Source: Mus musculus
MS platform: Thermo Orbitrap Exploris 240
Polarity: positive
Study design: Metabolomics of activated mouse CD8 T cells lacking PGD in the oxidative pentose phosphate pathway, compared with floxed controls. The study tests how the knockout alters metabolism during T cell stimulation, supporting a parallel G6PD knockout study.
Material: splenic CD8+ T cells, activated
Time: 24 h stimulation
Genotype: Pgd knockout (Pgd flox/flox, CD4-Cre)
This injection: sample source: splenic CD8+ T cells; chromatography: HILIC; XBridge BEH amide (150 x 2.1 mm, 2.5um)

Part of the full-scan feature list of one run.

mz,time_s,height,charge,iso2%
353.116,493,1.7e7,1,4
335.106,493,1.4e7,1,4
375.099,493,1.2e6,1,4
411.170,494,1.2e6,1,4
220.118,495,4.3e6,1,1
242.100,495,3.9e6,1,1
300.202,495,1.2e6,1,1
393.159,495,9.8e5,1,4
278.171,496,1.0e6,1,-
120.081,498,4.0e6,-,-
166.086,499,8.6e6,-,-
188.070,499,2.1e6,-,-
205.097,501,2.8e6,1,-
166.086,504,1.1e7,1,-
120.081,507,5.2e6,1,-
132.102,512,8.3e5,-,-
232.154,514,2.0e6,1,4
132.102,518,9.0e6,-,-
179.035,521,1.0e6,-,-
687.215,521,9.4e5,1,7
132.102,525,1.5e7,1,-
132.102,532,2.3e7,1,-
195.123,534,2.7e6,-,-
198.087,534,1.6e6,1,-
281.074,534,9.0e5,1,-
303.056,535,8.1e5,-,-
132.102,546,1.9e7,-,-
133.105,549,1.2e6,-,-
132.102,560,2.2e7,1,-
132.102,563,2.1e7,1,-
150.058,564,1.8e6,-,-
218.139,564,1.5e6,-,-
179.035,564,1.2e6,-,-
179.035,571,1.2e6,-,-
150.058,572,2.8e6,1,4
134.117,572,7.5e5,-,-
158.118,572,7.3e5,1,-
218.139,573,1.7e6,1,-
176.139,580,4.3e6,-,-
239.149,585,2.1e6,-,-
134.117,585,1.1e6,1,-
134.118,590,1.1e6,1,-
176.139,596,8.0e6,1,1
281.074,601,8.9e5,1,-
303.056,601,7.6e5,1,1
182.081,602,2.7e6,1,-
165.054,602,6.7e5,-,-
152.032,604,1.2e6,1,-
203.053,609,1.1e6,1,-
179.035,613,1.0e6,1,42
126.022,616,3.1e6,-,-
335.106,624,1.6e6,1,3
144.982,624,9.6e5,-,-
203.053,625,7.2e5,-,-
126.022,627,6.9e6,-,-
197.053,629,1.6e6,1,-
184.072,631,1.9e6,1,-
175.071,631,1.2e6,1,-
353.083,631,1.1e6,1,8
126.022,632,2.3e7,1,4
198.025,632,6.4e6,1,9
251.037,632,2.6e6,1,8
228.098,632,1.8e6,1,-
148.004,632,8.0e5,1,4
182.081,633,2.7e6,-,-
300.202,633,1.1e6,1,-
256.175,633,6.8e5,1,4
229.154,648,9.4e5,1,-
144.982,648,8.9e5,-,-
144.982,656,9.4e5,-,-
205.068,658,5.9e6,-,-
195.123,658,4.1e6,-,-
203.053,658,2.8e6,-,-
204.123,660,1.5e7,1,2
256.175,662,7.5e5,-,-
205.067,664,8.1e6,1,1
203.052,671,4.0e6,1,1
174.123,676,8.5e5,-,-
198.097,678,1.2e6,1,24
174.123,681,9.6e5,1,-
205.061,691,8.4e5,-,-
204.134,695,1.8e6,1,-
239.149,696,3.0e6,-,-
199.044,701,9.4e5,1,-
144.982,723,1.1e6,-,-
144.982,731,1.2e6,-,-
151.096,735,8.3e5,-,-
151.096,748,8.8e5,-,-
132.066,751,1.5e7,1,-
194.102,751,1.4e6,-,-
242.077,752,1.0e6,1,-
195.122,753,4.2e6,-,-
132.069,755,2.5e7,-,-
132.072,756,2.4e7,-,-
132.073,758,3.5e7,-,-
132.075,765,6.3e7,1,-
132.076,767,5.7e7,1,-
132.076,773,6.7e6,-,-
151.097,773,1.3e6,-,-
175.108,773,7.8e5,1,-
157.134,773,6.8e5,-,-
132.066,774,1.2e7,-,-
195.123,774,5.4e6,-,-
203.139,776,1.1e6,1,2
162.112,777,5.7e7,1,1
194.102,777,2.3e6,1,1
183.074,777,1.6e6,1,-
132.102,777,1.4e6,1,-
239.149,778,3.8e6,1,-
146.092,778,2.0e6,1,19
161.092,778,1.4e6,1,-
176.092,778,1.1e6,1,-
256.175,778,1.0e6,1,-
130.050,780,6.5e6,-,-
129.066,780,3.5e6,1,1
300.202,780,1.7e6,-,-
344.228,780,8.7e5,-,-
355.011,781,2.4e6,1,57
359.007,781,8.9e5,1,-
129.066,782,4.6e6,1,-
148.060,784,2.9e7,1,1
170.092,784,1.9e6,1,-
130.050,785,3.1e7,1,-
147.076,786,4.8e7,1,-
169.058,786,2.8e6,1,-
133.061,786,2.2e6,1,-
217.129,790,7.4e5,1,-
134.045,792,2.5e6,-,-
203.114,794,1.0e7,1,1
134.045,794,3.0e6,-,-
249.986,796,1.8e6,1,37
229.155,796,1.2e6,1,-
134.045,799,3.1e6,1,-
144.982,799,1.6e6,1,46
293.098,800,1.3e6,1,-
146.118,801,3.5e6,1,4
336.087,802,1.8e6,1,3
216.063,802,8.8e5,1,-
258.110,804,7.5e7,1,1
176.103,805,2.2e6,1,-
159.076,805,1.5e6,1,-
280.092,805,7.7e5,1,-
331.045,806,2.8e6,1,-
315.080,806,1.7e6,1,-
160.133,808,5.0e6,1,-
161.092,808,3.5e6,1,-
130.050,808,1.5e6,-,-
175.108,810,1.5e6,1,-
147.076,811,3.4e6,-,-
144.982,813,1.5e6,-,-
130.050,813,1.4e6,-,-
664.116,813,1.1e6,1,10
241.031,815,3.0e6,1,-
263.013,815,7.3e5,1,5
203.053,817,7.4e5,-,-
130.050,818,1.3e6,-,-
186.016,823,1.0e6,1,-
259.021,824,5.2e6,1,15
508.002,824,4.6e6,1,10
427.095,824,2.1e6,1,8
483.015,824,1.2e6,1,47
277.032,824,9.2e5,1,11
170.057,826,9.4e6,1,1
247.094,827,1.3e6,1,5
151.096,827,1.0e6,-,-
502.002,827,8.3e5,1,12
156.042,830,7.8e5,-,-
227.114,830,7.1e5,1,-
151.096,838,1.1e6,-,-
195.123,839,5.4e6,1,-
256.175,839,9.8e5,1,-
184.073,842,6.6e7,1,1
262.051,842,3.8e6,1,3
286.087,842,8.6e5,1,3
206.055,842,7.0e5,1,-
144.982,851,1.2e6,-,-
315.152,867,8.0e5,1,-
176.875,881,4.0e6,-,-
189.052,889,1.3e6,1,6
176.875,895,1.1e7,1,-
136.940,896,4.4e6,1,16
277.105,896,3.7e6,-,-
212.852,896,9.7e5,-,-
174.896,896,8.8e5,-,-
233.078,898,4.7e6,1,7
321.131,898,1.7e6,1,7
314.787,898,8.5e5,1,35
365.157,898,6.8e5,1,2
178.873,899,2.5e6,1,6
232.842,899,1.0e6,1,28
136.940,900,4.6e6,-,-
144.927,906,8.5e5,-,-
216.868,908,8.8e5,-,-
160.901,909,6.4e6,1,16
200.894,909,1.1e6,-,-
128.953,909,9.3e5,-,-
282.840,909,7.9e5,1,18
218.943,910,1.3e6,1,12
186.995,910,1.2e6,-,-
202.969,910,1.1e6,-,-
